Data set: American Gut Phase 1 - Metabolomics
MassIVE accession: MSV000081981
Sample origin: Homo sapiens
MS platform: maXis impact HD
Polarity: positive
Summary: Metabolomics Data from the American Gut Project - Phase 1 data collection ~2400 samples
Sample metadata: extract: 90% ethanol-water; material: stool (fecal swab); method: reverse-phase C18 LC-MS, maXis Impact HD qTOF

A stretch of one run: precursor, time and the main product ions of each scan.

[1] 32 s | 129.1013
  83.051	609
  84.046	609
  86.097	10000

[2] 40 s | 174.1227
  81.924	719
  84.078	850
  86.059	850
  87.046	1112
  99.046	850
  113.941	915
  116.071	981
  125.068	1308
  132.001	850
  143.081	818
  151.122	1242
  155.069	1668
  160.054	686
  174.123	10000

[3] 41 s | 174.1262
  90.054	819
  109.103	731
  127.066	1666
  143.081	819
  150.015	585
  154.969	907
  174.126	10000

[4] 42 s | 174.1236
  86.096	568
  87.045	2189
  106.989	756
  108.995	892
  110.013	865
  122.021	622
  126.952	675
  128.073	729
  143.079	811
  146.076	622
  147.115	459
  156.065	729
  174.125	10000

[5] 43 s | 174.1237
  87.045	608
  88.086	503
  97.074	608
  99.033	545
  108.964	860
  131.950	503
  132.032	713
  147.108	566
  150.015	671
  152.067	797
  155.068	545
  157.055	566
  163.023	860
  174.123	10000

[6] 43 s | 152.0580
  89.061	1367
  90.063	388
  98.068	417
  111.009	417
  120.022	518
  121.065	676
  128.987	316
  133.085	662
  135.029	1770
  136.034	288
  146.030	374
  152.057	10000

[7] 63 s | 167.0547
  84.960	185
  103.055	368
  107.050	103
  120.081	10000
  121.084	1465
  131.049	299
  149.060	367

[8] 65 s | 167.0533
  102.973	217
  103.052	295
  104.059	229
  107.050	349
  110.041	193
  120.080	10000
  121.085	1426
  125.987	650
  131.050	361
  143.999	301
  149.059	602
  151.088	168
  162.011	337
  167.056	518

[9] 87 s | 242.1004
  81.069	703
  84.091	602
  97.069	703
  97.104	462
  122.053	1004
  127.975	502
  160.103	582
  178.082	381
  190.021	623
  206.109	663
  219.194	361
  223.143	361
  242.102	10000

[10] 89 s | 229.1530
  128.938	4199
  129.088	4199
  155.108	4800
  157.016	4800
  181.950	10000
  193.085	6001
  229.154	8799

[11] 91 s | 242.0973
  122.055	975
  126.091	529
  154.024	557
  155.966	501
  170.041	807
  170.981	1671
  183.073	613
  187.019	1170
  214.063	919
  215.044	501
  224.087	641
  230.985	557
  240.088	780
  242.100	10000

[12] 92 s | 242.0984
  103.037	608
  142.033	532
  145.966	399
  177.076	532
  186.080	723
  195.141	532
  196.145	323
  199.053	361
  242.100	10000

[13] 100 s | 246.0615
  129.052	10000
  133.031	3911
  134.062	6306
  170.935	6086
  171.035	5434
  187.056	3477
  187.106	7388
  192.036	6520
  220.100	6740
  222.025	6086
  244.054	4783

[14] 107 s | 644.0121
  126.053	528
  193.080	712
  204.085	501
  319.993	660
  344.977	765
  374.016	660
  393.146	660
  493.080	871
  497.063	792
  498.052	634
  507.867	765
  544.354	792
  588.995	607
  644.012	10000

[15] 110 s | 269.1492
  98.136	480
  111.041	341
  115.991	495
  141.022	449
  154.068	325
  154.939	371
  155.084	650
  169.096	1192
  188.976	542
  192.144	387
  200.081	542
  203.124	588
  251.207	418
  269.151	10000

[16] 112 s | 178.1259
  84.963	740
  91.055	651
  114.973	621
  119.050	3491
  137.963	710
  148.041	1036
  178.124	10000

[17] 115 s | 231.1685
  81.072	909
  85.066	909
  86.097	10000
  140.991	710
  151.039	568
  168.016	654
  170.041	682
  172.875	597
  174.898	824
  179.133	881
  188.070	881
  195.030	654
  212.093	852
  231.172	881

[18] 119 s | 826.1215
  188.072	2837
  189.070	739
  205.099	2812
  206.102	1357
  393.969	521
  403.067	485
  413.983	558
  455.986	764
  475.994	861
  477.985	873
  540.022	751
  622.027	10000
  623.035	2181
  758.072	436

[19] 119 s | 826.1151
  129.058	309
  146.058	504
  188.073	1837
  189.077	450
  205.098	2659
  228.085	371
  246.924	309
  288.928	380
  340.007	345
  373.967	442
  413.980	645
  540.000	406
  622.027	10000
  623.027	2244

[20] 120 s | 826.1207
  146.060	773
  179.026	253
  188.069	2471
  205.097	2347
  229.975	267
  289.939	547
  331.955	493
  475.990	541
  477.984	370
  540.010	862
  558.006	513
  602.993	281
  622.029	10000
  623.027	1649

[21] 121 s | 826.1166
  188.071	2092
  189.075	701
  205.098	2800
  206.098	464
  228.914	283
  291.942	277
  393.974	339
  413.975	385
  478.977	277
  540.005	390
  621.899	334
  621.949	526
  622.028	10000
  623.028	1753

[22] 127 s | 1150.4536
  138.054	1587
  140.063	907
  168.067	3047
  186.073	2141
  204.087	10000
  350.152	1158
  392.155	3350
  595.239	932
  596.234	1411
  597.232	957
  613.244	1360
  741.285	1335
  801.339	1310
  942.782	856

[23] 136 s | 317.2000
  87.044	10000
  89.059	2065
  131.071	1884
  175.099	4958
  176.103	765
  177.109	547
  219.124	1179
  245.137	498
  263.149	3474
  264.150	875
  265.152	535
  281.163	765
  315.168	1240
  315.232	498

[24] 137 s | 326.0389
  188.014	1425
  216.010	1543
  233.036	6143
  246.049	2700
  261.029	3679
  265.016	2908
  267.273	1572
  279.993	4749
  280.031	1840
  295.019	1514
  308.026	3562
  309.035	2493
  324.164	1899
  326.041	10000

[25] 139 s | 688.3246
  128.071	1299
  131.078	499
  145.096	956
  173.091	634
  230.122	520
  285.152	572
  287.135	1289
  288.138	447
  344.159	977
  346.190	686
  498.226	509
  516.237	1425
  646.333	540
  688.326	10000

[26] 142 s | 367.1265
  147.097	794
  189.043	4033
  206.958	733
  207.052	1080
  215.040	794
  233.067	2852
  237.111	733
  251.080	1202
  259.091	693
  277.094	1874
  321.122	10000
  322.118	917
  341.181	794
  365.177	1242

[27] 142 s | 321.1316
  261.131	1006
  262.132	269
  319.136	10000
  321.130	1648

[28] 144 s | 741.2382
  183.024	399
  212.016	399
  225.036	315
  240.036	301
  398.090	1139
  455.118	456
  541.160	417
  569.149	1227
  570.149	359
  713.248	886
  714.259	301
  723.219	518
  739.237	594
  741.239	10000

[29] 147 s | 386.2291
  89.059	322
  106.055	207
  110.073	824
  111.048	202
  147.109	267
  156.075	682
  195.136	207
  229.154	262
  340.151	240
  340.226	1070
  353.182	224
  368.151	202
  371.188	306
  386.228	10000

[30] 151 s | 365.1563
  145.014	152
  150.057	173
  161.066	189
  182.083	522
  187.149	127
  233.069	155
  241.155	136
  305.157	1472
  306.161	399
  325.117	136
  347.153	152
  363.097	179
  363.163	10000
  365.158	6895

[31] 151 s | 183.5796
  122.039	456
  123.086	505
  126.044	2378
  139.052	2655
  145.018	814
  145.031	944
  148.058	1026
  149.055	521
  160.058	472
  161.066	10000
  162.075	603
  163.028	1856
  166.086	668
  174.069	521

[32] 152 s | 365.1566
  305.155	942
  306.159	201
  363.162	10000
  365.158	2183

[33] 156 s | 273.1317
  104.017	508
  119.049	491
  121.086	491
  146.075	474
  155.078	474
  176.066	457
  179.069	795
  182.087	541
  187.087	541
  187.114	745
  210.012	728
  256.062	592
  271.184	474
  273.131	10000

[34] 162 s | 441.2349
  84.081	370
  116.071	228
  185.093	4590
  186.098	905
  187.101	240
  213.087	2561
  229.152	366
  230.162	183
  271.033	249
  296.159	389
  324.154	10000
  325.158	1570
  385.146	672
  441.234	948

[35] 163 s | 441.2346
  84.080	320
  116.070	435
  167.081	159
  185.092	4753
  186.094	604
  213.088	2749
  213.121	159
  229.155	673
  296.163	447
  324.155	10000
  325.158	1433
  326.165	155
  385.145	581
  441.235	717

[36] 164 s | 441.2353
  84.081	219
  116.071	181
  185.092	2703
  186.096	536
  213.087	1321
  213.122	281
  214.091	187
  229.154	248
  324.155	5845
  325.162	789
  437.235	381
  438.240	10000
  439.241	8755
  441.241	743

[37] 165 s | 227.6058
  124.992	521
  126.043	859
  138.044	592
  145.018	1437
  152.061	958
  161.064	3085
  163.029	1549
  175.053	620
  181.037	662
  183.077	4604
  189.044	1591
  196.086	1014
  205.091	10000
  207.054	3112

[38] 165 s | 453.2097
  239.095	122
  347.143	106
  393.211	1224
  394.211	393
  451.214	10000
  453.210	8838

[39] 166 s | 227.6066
  99.083	1007
  139.053	1467
  145.017	2789
  152.060	1405
  161.066	4611
  163.028	3670
  174.069	1153
  183.078	9852
  189.045	7927
  205.092	10000
  207.051	2537
  207.089	1279
  208.106	985
  225.065	1111

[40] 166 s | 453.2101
  393.210	1577
  394.213	456
  451.215	10000
  453.212	2844

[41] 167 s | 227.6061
  100.078	1254
  126.037	1451
  131.052	2310
  139.055	2243
  143.003	1749
  145.018	5115
  161.066	2805
  163.030	1946
  174.068	1616
  183.082	4950
  189.046	2640
  205.092	10000
  207.054	6170
  208.054	1848

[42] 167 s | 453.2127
  393.209	1181
  394.214	247
  451.216	10000
  453.214	961

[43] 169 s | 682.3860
  89.059	1095
  133.085	4395
  135.100	343
  175.102	349
  177.111	1874
  186.074	289
  219.118	311
  503.305	5190
  504.310	1193
  505.319	316
  525.284	338
  570.319	359
  663.295	708
  682.385	10000

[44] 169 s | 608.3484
  87.043	386
  89.061	3733
  90.066	373
  133.086	4268
  134.088	327
  135.022	640
  177.112	1771
  205.135	346
  327.207	523
  459.278	8115
  460.289	1693
  525.288	392
  593.290	1340
  608.348	10000

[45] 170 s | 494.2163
  116.017	2321
  144.010	1963
  151.111	2517
  162.023	5264
  169.122	1409
  177.112	797
  227.115	774
  245.119	1466
  246.122	831
  348.141	1813
  365.176	5474
  419.184	2032
  459.287	1005
  494.217	10000

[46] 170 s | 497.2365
  142.031	100
  151.110	107
  162.022	324
  163.031	104
  164.022	109
  169.125	134
  223.030	104
  262.157	118
  269.139	136
  349.162	102
  365.178	286
  494.218	930
  495.239	1272
  497.236	10000

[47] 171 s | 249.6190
  99.910	556
  139.051	704
  145.018	2841
  148.059	766
  161.065	1828
  163.025	2890
  174.075	766
  183.080	2630
  189.044	3842
  196.086	976
  205.091	5571
  207.052	3842
  227.104	10000
  233.069	3445

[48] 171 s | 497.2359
  159.074	113
  162.023	125
  249.119	111
  305.156	129
  365.177	131
  437.236	972
  438.236	121
  494.215	178
  495.242	10000
  497.236	9844

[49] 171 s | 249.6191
  145.018	1939
  152.060	771
  154.069	683
  161.066	3931
  163.027	2423
  174.077	991
  183.081	2072
  189.043	1278
  205.093	3612
  207.054	2766
  225.067	947
  227.105	10000
  233.069	2975
  234.073	815

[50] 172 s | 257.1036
  125.023	1171
  138.034	1555
  139.038	1121
  146.041	1171
  147.039	2224
  159.048	920
  160.044	1037
  161.064	1388
  182.060	1639
  205.017	2074
  221.067	920
  222.016	1020
  249.043	1154
  257.104	10000

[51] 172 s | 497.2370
  437.237	1242
  438.238	240
  495.241	10000
  497.238	2241

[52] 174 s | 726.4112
  89.062	2406
  133.086	2094
  164.072	1125
  177.108	1453
  216.156	734
  221.142	1172
  347.154	969
  399.080	687
  547.334	4797
  548.328	1094
  549.341	765
  613.337	734
  614.348	750
  726.406	10000

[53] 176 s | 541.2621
  89.062	120
  157.070	68
  164.069	160
  177.113	76
  222.137	82
  239.093	80
  275.214	68
  285.095	70
  287.114	76
  351.073	72
  387.243	68
  476.416	84
  539.267	1583
  541.262	10000

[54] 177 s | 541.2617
  182.078	147
  267.129	87
  365.733	81
  437.251	79
  481.258	632
  482.267	383
  483.262	141
  503.316	81
  512.192	79
  538.750	96
  539.268	7456
  541.262	10000

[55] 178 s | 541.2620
  481.261	1240
  482.269	245
  483.275	121
  539.268	10000
  541.264	2905

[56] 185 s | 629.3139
  150.095	85
  246.121	63
  272.148	65
  275.064	62
  293.152	80
  315.151	165
  386.072	71
  556.221	78
  569.321	96
  587.253	63
  626.287	92
  627.260	92
  627.322	1064
  629.315	10000

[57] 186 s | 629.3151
  193.056	89
  275.107	110
  315.155	164
  569.310	797
  570.322	396
  627.187	91
  627.318	8091
  629.315	10000

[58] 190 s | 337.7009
  89.060	10000
  133.086	5757
  144.078	4053
  166.091	3348
  177.113	2060
  188.104	3221
  189.042	1140
  210.116	1876
  221.137	1163
  232.129	1409
  251.079	1032
  315.158	1553
  329.191	3065
  329.689	1059

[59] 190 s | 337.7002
  89.060	10000
  133.087	6503
  144.077	5555
  166.090	6246
  177.111	2515
  188.104	4299
  189.045	1843
  207.051	1433
  210.117	2671
  221.140	1302
  232.129	1875
  277.098	1433
  318.702	1342
  329.186	3582

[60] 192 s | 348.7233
  80.055	1296
  89.060	10000
  102.068	1523
  124.082	1532
  133.086	9492
  146.093	723
  155.100	3389
  166.091	698
  177.113	5820
  199.125	1189
  221.138	2260
  340.213	1528
  340.712	747
  347.161	1008

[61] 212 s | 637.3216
  211.125	686
  271.142	837
  275.079	439
  285.161	1052
  329.152	407
  343.163	7798
  344.172	10000
  345.175	2573
  439.166	549
  469.255	1235
  470.262	604
  512.236	1157
  635.305	718
  637.325	7788

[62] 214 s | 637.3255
  148.079	660
  166.087	703
  194.083	1105
  269.128	588
  271.145	1436
  301.158	632
  319.164	1880
  320.170	541
  343.163	4636
  344.173	10000
  345.175	2493
  469.256	1364
  470.260	1282
  637.324	8882

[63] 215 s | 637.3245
  150.093	741
  166.086	748
  168.103	2073
  178.087	720
  271.143	895
  303.170	1584
  319.164	1418
  321.182	4180
  343.165	6475
  344.173	10000
  345.177	1661
  469.253	1223
  512.238	1313
  637.324	8159

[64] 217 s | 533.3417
  89.061	7324
  103.041	1229
  131.070	1257
  133.086	10000
  175.096	1105
  177.111	3323
  193.051	1248
  221.138	1295
  252.163	1638
  265.166	1124
  524.829	2495
  525.336	3066
  527.312	2343
  533.345	1733

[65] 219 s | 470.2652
  166.085	471
  271.142	721
  285.156	475
  298.143	1110
  344.175	1144
  345.180	3506
  346.186	930
  354.206	669
  421.244	732
  423.264	7412
  424.269	2600
  425.268	475
  468.254	718
  470.265	10000

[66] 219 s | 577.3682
  80.055	990
  89.060	6821
  124.081	1125
  133.086	10000
  177.112	4685
  188.105	1078
  193.050	1417
  221.140	1376
  232.134	1213
  560.337	2020
  568.854	5127
  569.360	2861
  571.336	1580
  577.369	2637

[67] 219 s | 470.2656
  166.086	460
  285.160	452
  298.143	833
  336.197	634
  344.172	808
  345.180	2443
  346.184	606
  354.208	726
  421.245	468
  423.265	9302
  424.267	3162
  425.271	800
  468.249	575
  470.264	10000

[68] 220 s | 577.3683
  89.061	6479
  133.085	10000
  177.112	4529
  193.050	2142
  221.137	2142
  265.173	1486
  295.693	1412
  560.341	1802
  568.854	8159
  569.356	4829
  569.860	2184
  571.332	2329
  571.831	1412
  577.371	5928

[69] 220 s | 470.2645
  126.093	419
  166.089	443
  285.158	421
  298.142	1002
  344.176	379
  345.181	2290
  346.184	569
  354.211	1107
  421.251	1028
  423.263	10000
  424.269	2408
  425.268	634
  468.251	822
  470.264	9199

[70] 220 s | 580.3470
  89.060	9731
  133.086	10000
  177.111	4214
  193.050	1367
  199.128	1620
  221.139	2678
  568.853	4375
  569.359	1877
  569.866	1768
  571.333	2471
  571.834	1787
  577.870	1367
  578.371	2361
  580.351	2426

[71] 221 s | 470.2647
  176.144	374
  284.128	303
  298.145	1106
  336.190	487
  344.177	807
  345.181	2744
  346.182	577
  354.207	673
  421.248	426
  423.264	10000
  424.269	2378
  425.264	521
  468.249	648
  470.265	8003

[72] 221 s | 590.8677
  87.046	769
  89.060	10000
  102.069	1342
  113.063	709
  133.087	9067
  134.089	752
  177.113	2795
  199.124	1102
  221.139	2427
  243.151	1248
  265.168	1282
  295.692	684
  582.350	889
  589.312	1581

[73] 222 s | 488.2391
  84.090	264
  98.983	308
  166.086	272
  194.118	294
  267.122	510
  284.134	426
  285.125	562
  286.132	272
  345.144	10000
  346.147	2644
  347.152	404
  410.202	281
  452.224	444
  488.241	3401

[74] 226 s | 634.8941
  87.043	1433
  89.060	7061
  131.071	1381
  133.086	10000
  177.114	4265
  221.140	3220
  265.162	1841
  274.177	1398
  299.139	1558
  309.189	1681
  343.130	1256
  510.221	3752
  633.315	2070
  634.902	2407

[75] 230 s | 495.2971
  89.060	342
  133.087	274
  177.111	246
  188.101	126
  243.148	173
  396.326	6206
  397.329	1743
  398.331	280
  414.337	10000
  415.340	3208
  416.341	552
  417.346	122
  474.370	158
  495.299	1737

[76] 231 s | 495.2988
  89.059	301
  124.080	155
  133.085	389
  177.113	326
  199.127	162
  254.143	129
  265.166	140
  396.327	5298
  397.334	916
  398.332	175
  414.337	10000
  415.338	2357
  416.347	488
  495.301	1346

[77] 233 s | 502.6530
  89.059	10000
  102.068	1738
  124.082	3625
  133.087	8325
  166.094	1631
  168.105	2532
  177.109	5366
  188.104	2489
  199.126	2211
  254.138	2296
  345.145	3821
  346.150	1888
  375.160	1696
  471.234	1803

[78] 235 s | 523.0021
  80.055	1433
  89.059	6108
  102.068	1707
  124.082	1450
  133.087	10000
  146.093	1826
  177.114	5957
  178.108	1279
  199.131	1792
  221.141	1980
  243.151	1177
  272.150	1296
  396.227	1365
  521.299	1450

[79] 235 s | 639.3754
  301.158	2803
  329.149	3003
  343.163	2603
  344.170	4031
  345.169	2366
  467.244	2128
  468.250	8999
  469.253	4380
  470.258	1715
  500.240	1677
  593.333	9238
  594.340	3115
  637.361	2316
  639.370	10000

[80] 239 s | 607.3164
  124.075	994
  180.103	6289
  273.161	666
  287.140	1252
  301.156	4126
  303.171	4126
  315.134	2944
  317.151	10000
  318.156	1300
  319.163	1456
  482.228	1488
  593.346	744
  605.298	838
  607.325	5796

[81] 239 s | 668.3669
  150.092	566
  168.103	910
  275.173	910
  276.181	1132
  344.169	779
  358.169	546
  495.802	738
  498.259	819
  624.396	667
  625.376	677
  665.351	698
  666.337	587
  666.384	556
  668.367	10000

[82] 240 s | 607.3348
  168.102	1499
  180.102	7729
  259.148	910
  287.142	1242
  301.157	3704
  302.170	1113
  303.172	4785
  315.133	1649
  317.150	5269
  319.166	3823
  482.226	2227
  604.380	889
  605.302	1231
  607.327	10000

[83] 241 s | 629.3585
  133.086	3442
  215.127	6558
  291.168	3923
  292.170	3025
  303.170	10000
  304.172	2874
  321.178	4043
  326.159	2664
  484.241	4580
  609.319	3054
  610.329	3862
  626.316	2695
  626.359	3594
  627.335	3054

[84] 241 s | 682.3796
  150.094	1458
  165.097	2086
  180.101	1829
  181.090	1658
  219.134	1543
  272.131	1458
  275.183	3572
  301.158	2343
  345.174	1857
  375.196	1515
  468.241	1714
  499.003	1458
  680.383	3228
  682.382	10000

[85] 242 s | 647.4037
  89.059	1117
  133.088	1851
  215.128	10000
  216.132	1086
  241.144	1207
  259.156	1912
  299.135	754
  303.185	1077
  304.185	845
  611.363	664
  629.370	2374
  644.016	825
  645.296	624
  647.400	2705

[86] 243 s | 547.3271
  126.090	1038
  225.142	1333
  239.155	979
  271.140	1250
  272.154	3301
  283.145	1321
  297.162	2524
  298.167	7358
  299.171	1910
  422.243	4292
  423.249	2300
  424.254	837
  545.308	3291
  547.334	10000

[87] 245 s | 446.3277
  161.132	1201
  171.084	1131
  255.211	1696
  271.206	4275
  273.223	901
  309.069	813
  335.215	901
  428.276	813
  428.319	10000
  429.318	5371
  430.332	8408
  431.340	972
  432.345	919
  446.330	9204

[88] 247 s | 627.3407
  126.092	4453
  150.088	1958
  184.096	4453
  291.169	10000
  293.188	2145
  301.153	1888
  309.181	8042
  310.191	2844
  337.175	2517
  623.035	3264
  624.033	8906
  624.303	1981
  625.316	1865
  627.348	2051

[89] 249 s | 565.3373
  129.072	1519
  213.133	1519
  287.177	1741
  315.173	2373
  394.205	1709
  412.256	2025
  422.236	3164
  423.254	4968
  424.262	1930
  545.312	1614
  547.333	5728
  563.247	2405
  563.352	6172
  565.342	10000

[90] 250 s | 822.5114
  133.085	2849
  152.072	1373
  197.116	1373
  215.126	10000
  259.154	1348
  285.130	1218
  301.157	1969
  303.185	2150
  387.154	1348
  427.272	3342
  497.278	1270
  507.290	1348
  527.542	1528
  822.508	5361

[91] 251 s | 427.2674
  117.092	1758
  121.095	586
  123.080	586
  123.114	695
  137.024	1144
  175.137	518
  187.146	531
  212.139	627
  247.182	640
  257.169	627
  301.196	1131
  373.274	668
  425.227	1267
  427.268	10000
